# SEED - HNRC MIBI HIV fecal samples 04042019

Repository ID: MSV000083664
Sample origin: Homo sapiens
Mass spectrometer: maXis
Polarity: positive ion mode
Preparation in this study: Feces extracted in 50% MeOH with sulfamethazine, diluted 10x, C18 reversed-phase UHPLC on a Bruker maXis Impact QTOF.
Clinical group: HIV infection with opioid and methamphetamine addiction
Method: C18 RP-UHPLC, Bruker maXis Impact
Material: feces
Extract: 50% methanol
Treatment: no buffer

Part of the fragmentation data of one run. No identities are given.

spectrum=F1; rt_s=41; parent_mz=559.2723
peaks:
116.075 : 170
157.094 : 120
158.106 : 55
159.077 : 118
171.077 : 124
185.093 : 57
213.124 : 999
214.125 : 185
242.115 : 135
260.124 : 70
300.154 : 149
329.152 : 75

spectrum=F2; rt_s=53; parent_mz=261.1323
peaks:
84.085 : 49
201.061 : 62
229.050 : 127
261.131 : 999

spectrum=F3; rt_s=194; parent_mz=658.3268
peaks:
115.088 : 70
141.102 : 32
158.093 : 84
183.115 : 39
186.088 : 60
198.124 : 172
201.125 : 346
224.103 : 38
226.120 : 999
227.123 : 89
229.120 : 52
242.150 : 44
244.094 : 33
283.141 : 100
307.142 : 35
311.210 : 57
339.204 : 342
340.207 : 92
355.233 : 46
373.244 : 48
394.173 : 40
401.737 : 76
402.241 : 39
411.201 : 50
453.270 : 73
454.276 : 41
470.299 : 668
471.299 : 197
515.792 : 32
524.284 : 59
525.287 : 34
541.332 : 34
558.315 : 80
636.839 : 43
655.375 : 38
656.378 : 32

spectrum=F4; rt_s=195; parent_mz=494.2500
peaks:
70.067 : 52
84.046 : 36
84.083 : 52
86.098 : 297
87.056 : 38
90.056 : 33
110.071 : 165
120.080 : 86
128.108 : 49
129.103 : 512
130.106 : 38
136.077 : 192
173.130 : 999
174.131 : 92
184.103 : 33
189.090 : 37
195.113 : 48
197.131 : 62
201.125 : 172
203.142 : 44
209.095 : 43
212.142 : 35
214.155 : 73
217.085 : 57
225.124 : 35
226.120 : 66
242.151 : 68
244.129 : 132
309.154 : 37
313.186 : 36
327.165 : 81
345.177 : 64
437.180 : 100
440.251 : 122
448.259 : 69
458.262 : 147

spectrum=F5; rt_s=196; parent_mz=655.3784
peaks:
70.066 : 31
86.098 : 43
101.074 : 29
115.089 : 94
129.103 : 56
132.102 : 71
158.094 : 76
186.088 : 81
198.125 : 157
201.124 : 82
226.120 : 999
227.122 : 126
242.150 : 39
243.149 : 37
245.190 : 30
266.116 : 35
283.142 : 117
297.157 : 34
307.143 : 66
311.211 : 34
339.203 : 424
340.205 : 83
355.238 : 51
357.214 : 29
373.250 : 30
394.172 : 44
411.199 : 97
453.271 : 84
454.273 : 30
470.298 : 642
471.301 : 175
472.307 : 31
524.284 : 86
525.281 : 31
541.337 : 34
655.379 : 41

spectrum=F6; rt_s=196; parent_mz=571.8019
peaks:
86.098 : 56
120.081 : 28
127.051 : 25
155.044 : 21
172.073 : 55
187.108 : 125
212.141 : 20
235.110 : 23
240.135 : 28
255.147 : 31
352.200 : 40
369.225 : 72
497.283 : 24
569.247 : 21
569.315 : 999

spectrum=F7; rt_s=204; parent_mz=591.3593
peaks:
72.083 : 29
86.098 : 23
89.061 : 27
119.050 : 23
129.103 : 327
130.104 : 31
133.088 : 59
136.077 : 999
137.081 : 49
146.060 : 34
157.098 : 956
158.101 : 30
159.093 : 78
183.113 : 145
188.072 : 495
189.075 : 42
191.084 : 31
200.139 : 24
205.099 : 514
206.100 : 22
207.114 : 463
208.117 : 42
228.135 : 895
229.138 : 52
235.109 : 97
247.146 : 44
275.138 : 65
323.142 : 45
346.181 : 66
363.203 : 175
368.161 : 415
369.162 : 50
391.197 : 65
439.199 : 28
577.276 : 43

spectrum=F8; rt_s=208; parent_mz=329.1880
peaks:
84.081 : 203
89.061 : 999
133.087 : 863
181.062 : 203

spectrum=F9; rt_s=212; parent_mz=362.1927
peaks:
87.046 : 41
89.061 : 370
110.076 : 27
127.041 : 25
129.105 : 32
133.087 : 194
134.092 : 29
142.091 : 25
144.079 : 25
145.019 : 39
163.028 : 45
166.089 : 31
177.114 : 162
189.044 : 72
199.097 : 38
218.100 : 27
233.070 : 50
251.082 : 41
277.097 : 48
337.673 : 74
347.174 : 44
359.683 : 124
360.182 : 28
362.191 : 999

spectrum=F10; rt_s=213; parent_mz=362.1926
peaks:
84.083 : 382
89.060 : 562
120.081 : 298
166.089 : 240
177.111 : 489
362.188 : 999

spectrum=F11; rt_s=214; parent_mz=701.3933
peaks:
102.052 : 21
104.052 : 17
120.083 : 19
136.078 : 59
159.094 : 28
169.096 : 19
177.110 : 18
186.124 : 23
228.133 : 18
302.159 : 19
309.159 : 17
425.230 : 18
644.000 : 29
645.016 : 18
701.394 : 999

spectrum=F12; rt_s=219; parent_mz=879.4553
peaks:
120.081 : 261
198.089 : 133
216.100 : 125
230.114 : 305
262.121 : 136
292.128 : 188
326.143 : 127
327.139 : 133
343.197 : 112
344.158 : 163
355.233 : 147
373.246 : 117
406.174 : 250
457.245 : 108
457.269 : 107
474.294 : 149
489.209 : 316
490.198 : 203
507.218 : 368
508.225 : 143
600.244 : 204
601.236 : 144
617.269 : 423
618.255 : 354
619.259 : 119
635.277 : 408
636.279 : 215
713.323 : 104
730.353 : 291
731.337 : 374
732.342 : 132
748.361 : 629
749.367 : 328
861.437 : 150
862.448 : 155
879.459 : 999

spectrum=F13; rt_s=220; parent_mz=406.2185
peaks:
89.061 : 122
90.066 : 10
129.103 : 9
131.071 : 10
133.087 : 140
134.091 : 15
144.078 : 36
166.092 : 8
174.073 : 7
177.113 : 66
189.044 : 17
199.094 : 7
218.099 : 8
221.138 : 12
233.071 : 22
277.096 : 22
287.149 : 7
321.120 : 7
375.197 : 12
381.696 : 9
391.194 : 10
403.208 : 25
403.711 : 39
404.209 : 15
406.218 : 999

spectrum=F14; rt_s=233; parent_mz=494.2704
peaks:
89.061 : 55
133.087 : 62
134.090 : 7
144.078 : 25
166.091 : 15
177.113 : 47
221.138 : 10
233.071 : 6
331.175 : 5
491.261 : 33
491.766 : 23
492.264 : 11
494.270 : 999

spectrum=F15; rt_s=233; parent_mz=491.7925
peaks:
87.045 : 48
89.061 : 667
102.068 : 42
117.093 : 43
120.082 : 50
122.065 : 37
124.082 : 111
131.071 : 33
133.087 : 999
134.090 : 88
144.077 : 237
166.091 : 107
175.099 : 57
177.113 : 470
188.103 : 65
196.084 : 38
221.139 : 197
233.073 : 47
277.092 : 36
331.179 : 48
375.199 : 34
419.223 : 32
469.249 : 48

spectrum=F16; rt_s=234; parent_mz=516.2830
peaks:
89.061 : 40
133.087 : 65
144.078 : 30
166.091 : 16
177.113 : 43
188.104 : 6
221.140 : 14
513.274 : 21
513.776 : 15
514.277 : 5
516.283 : 999

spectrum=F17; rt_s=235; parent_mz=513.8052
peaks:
89.061 : 628
102.068 : 73
124.082 : 46
131.071 : 79
133.087 : 999
134.090 : 59
144.078 : 378
166.091 : 207
175.097 : 38
177.113 : 571
178.118 : 43
188.105 : 60
221.139 : 193
233.073 : 42
265.163 : 64
287.148 : 37
331.173 : 42
375.198 : 41
391.194 : 41
463.249 : 40
479.251 : 43
491.269 : 36

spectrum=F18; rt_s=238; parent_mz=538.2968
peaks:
89.061 : 40
133.087 : 52
134.091 : 5
144.078 : 30
166.090 : 18
177.114 : 32
188.104 : 8
221.140 : 13
535.289 : 17
535.790 : 15
536.289 : 7
538.297 : 999

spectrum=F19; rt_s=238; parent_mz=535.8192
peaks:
87.046 : 36
89.061 : 751
90.065 : 37
102.068 : 67
122.065 : 45
124.083 : 80
131.070 : 74
133.087 : 999
134.090 : 93
144.078 : 464
155.101 : 41
166.091 : 271
177.113 : 599
178.116 : 62
188.105 : 120
221.138 : 193
233.073 : 35
265.166 : 45
305.156 : 36
435.216 : 37
463.255 : 41
479.248 : 33

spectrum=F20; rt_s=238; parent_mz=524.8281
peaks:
73.029 : 42
80.055 : 58
84.082 : 26
87.047 : 93
89.061 : 796
90.067 : 21
102.069 : 106
110.073 : 37
115.079 : 27
117.090 : 29
120.080 : 51
124.081 : 86
129.104 : 27
131.069 : 22
133.087 : 999
134.091 : 54
144.078 : 132
146.092 : 23
155.099 : 39
166.089 : 67
175.097 : 54
177.113 : 472
178.116 : 62
188.105 : 21
221.140 : 169
239.148 : 24
261.129 : 24
391.193 : 33
419.215 : 32
435.216 : 23
437.234 : 21
523.274 : 34

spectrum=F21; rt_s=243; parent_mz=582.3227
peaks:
89.061 : 47
133.087 : 71
134.090 : 6
144.078 : 48
166.091 : 25
177.114 : 37
188.104 : 13
221.140 : 17
569.312 : 5
579.315 : 19
579.814 : 11
580.320 : 7
582.322 : 999

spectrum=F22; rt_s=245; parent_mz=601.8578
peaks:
87.044 : 48
89.061 : 582
102.069 : 65
117.092 : 44
122.066 : 66
124.081 : 93
131.071 : 88
133.087 : 999
134.090 : 119
144.078 : 399
155.099 : 45
166.091 : 389
175.097 : 43
177.113 : 635
178.115 : 57
187.109 : 162
188.104 : 136
210.118 : 70
221.140 : 182
265.166 : 67
309.189 : 40
569.313 : 39

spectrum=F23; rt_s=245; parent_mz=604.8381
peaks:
89.061 : 88
129.104 : 9
133.087 : 137
144.078 : 85
166.092 : 40
177.114 : 75
178.117 : 9
187.109 : 10
188.104 : 36
210.116 : 13
221.139 : 32
375.200 : 9
601.829 : 14
602.326 : 9
604.837 : 999

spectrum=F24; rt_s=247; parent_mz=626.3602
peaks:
87.047 : 9
89.062 : 76
133.090 : 92
134.094 : 12
144.081 : 58
166.094 : 43
177.116 : 70
178.119 : 8
188.107 : 18
210.124 : 12
221.143 : 19
351.969 : 6
457.004 : 8
477.009 : 6
477.999 : 7
479.000 : 11
506.206 : 16
540.013 : 6
541.020 : 27
559.033 : 11
622.035 : 9
623.045 : 238
623.344 : 24
623.851 : 12
624.046 : 48
624.351 : 7
626.360 : 999

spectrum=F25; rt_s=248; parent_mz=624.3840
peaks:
133.089 : 28
393.979 : 24
455.998 : 21
476.002 : 22
477.998 : 42
540.017 : 110
558.027 : 34
622.040 : 999

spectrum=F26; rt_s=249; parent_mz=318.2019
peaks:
70.998 : 29
91.058 : 288
92.061 : 35
99.023 : 54
100.080 : 103
115.059 : 24
117.075 : 161
120.086 : 31
127.055 : 482
128.061 : 28
129.075 : 153
131.090 : 209
132.094 : 25
140.058 : 999
141.062 : 95
142.055 : 31
143.091 : 57
157.107 : 148
171.102 : 279
172.105 : 26
197.100 : 143
214.127 : 297
215.128 : 26
271.154 : 50

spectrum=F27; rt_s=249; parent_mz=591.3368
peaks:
343.177 : 999
344.184 : 555
345.192 : 163
346.193 : 30
466.250 : 60
467.258 : 40
468.262 : 73
469.273 : 65
470.280 : 154
471.285 : 24
591.336 : 153

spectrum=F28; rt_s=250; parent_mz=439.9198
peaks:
87.052 : 115
89.063 : 457
133.092 : 567
177.119 : 350
189.048 : 216
196.100 : 120
221.145 : 187
233.078 : 240
277.107 : 206
317.129 : 110
321.132 : 165
437.912 : 439
438.246 : 533
439.920 : 999

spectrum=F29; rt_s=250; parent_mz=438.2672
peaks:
89.065 : 809
133.090 : 999
174.079 : 282
177.120 : 195
233.078 : 154
284.148 : 118

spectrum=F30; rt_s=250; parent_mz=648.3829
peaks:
80.058 : 14
87.046 : 12
89.063 : 102
102.071 : 11
110.082 : 11
120.084 : 19
124.084 : 12
129.105 : 14
130.074 : 11
133.091 : 152
134.094 : 13
136.083 : 20
144.083 : 77
146.100 : 16
155.104 : 13
166.096 : 56
175.103 : 13
177.121 : 86
178.124 : 18
187.111 : 20
188.111 : 31
221.145 : 22
232.136 : 16
298.184 : 11
331.186 : 15
343.183 : 13
400.145 : 20
645.364 : 24
645.862 : 24
646.379 : 11
648.381 : 999

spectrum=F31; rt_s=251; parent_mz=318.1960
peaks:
84.046 : 21
91.056 : 320
92.060 : 38
99.021 : 60
100.078 : 123
101.077 : 21
115.056 : 22
117.072 : 209
120.085 : 39
127.053 : 576
128.059 : 64
129.073 : 171
131.088 : 246
132.092 : 25
138.040 : 47
140.056 : 999
141.059 : 84
142.052 : 33
143.088 : 53
145.104 : 26
157.104 : 188
171.099 : 267
197.095 : 160
214.123 : 296
215.125 : 31
271.148 : 61

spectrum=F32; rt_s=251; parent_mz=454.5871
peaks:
89.062 : 999
90.066 : 144
133.088 : 772
144.079 : 417
145.021 : 156
166.095 : 244
177.113 : 641
188.106 : 183
189.047 : 144
233.074 : 269
277.101 : 295
347.183 : 156
419.234 : 180
435.227 : 136
437.244 : 149
452.913 : 355

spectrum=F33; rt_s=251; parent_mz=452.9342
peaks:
89.061 : 890
110.072 : 111
131.065 : 118
133.088 : 999
134.095 : 102
144.079 : 377
166.097 : 192
177.116 : 556
188.105 : 196
189.048 : 153
207.095 : 107
210.122 : 108
218.103 : 104
221.144 : 127
233.074 : 104
235.105 : 118
287.151 : 136

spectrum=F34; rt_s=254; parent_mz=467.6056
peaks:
80.053 : 22
84.078 : 26
86.093 : 21
89.062 : 86
102.069 : 54
124.083 : 24
129.100 : 25
133.088 : 106
134.092 : 25
138.057 : 21
144.075 : 37
166.050 : 34
166.090 : 21
177.113 : 65
180.103 : 46
221.142 : 25
281.125 : 26
299.139 : 58
327.138 : 41
345.146 : 999
346.149 : 161
393.209 : 21

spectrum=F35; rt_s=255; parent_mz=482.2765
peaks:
84.046 : 176
89.061 : 198
90.063 : 169
133.088 : 999
144.078 : 224
166.091 : 348
177.112 : 411
210.115 : 181
218.098 : 124
221.139 : 266
232.130 : 117
243.123 : 212
419.223 : 120
479.245 : 114

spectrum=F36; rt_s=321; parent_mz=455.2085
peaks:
178.078 : 146
179.086 : 152
180.083 : 73
190.066 : 46
192.079 : 30
206.085 : 42
207.093 : 999
208.095 : 126
224.126 : 30
229.075 : 67
235.098 : 135
246.100 : 26
271.135 : 89
285.137 : 131
291.150 : 89
300.148 : 484
301.150 : 75
306.172 : 23
328.154 : 157
329.158 : 24
346.123 : 34
346.152 : 47
349.124 : 37
364.136 : 24
401.198 : 23
415.202 : 23
430.211 : 72

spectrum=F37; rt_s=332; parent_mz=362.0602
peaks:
242.068 : 80
273.034 : 82
316.053 : 56
318.047 : 37
344.049 : 999
345.051 : 242
346.047 : 308
347.048 : 31
362.059 : 518

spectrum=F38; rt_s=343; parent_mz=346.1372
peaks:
136.922 : 999
138.926 : 33
154.933 : 401
156.933 : 21
172.943 : 106
190.954 : 24
243.164 : 22
305.112 : 61
323.122 : 42
341.129 : 34

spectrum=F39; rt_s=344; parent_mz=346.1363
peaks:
136.923 : 999
138.921 : 49
154.933 : 348
172.944 : 125
174.939 : 21
190.955 : 33
243.165 : 32
261.175 : 26
305.110 : 77
323.120 : 80
341.130 : 69

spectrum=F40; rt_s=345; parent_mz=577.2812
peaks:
142.940 : 227
311.128 : 999
312.131 : 115
313.125 : 61
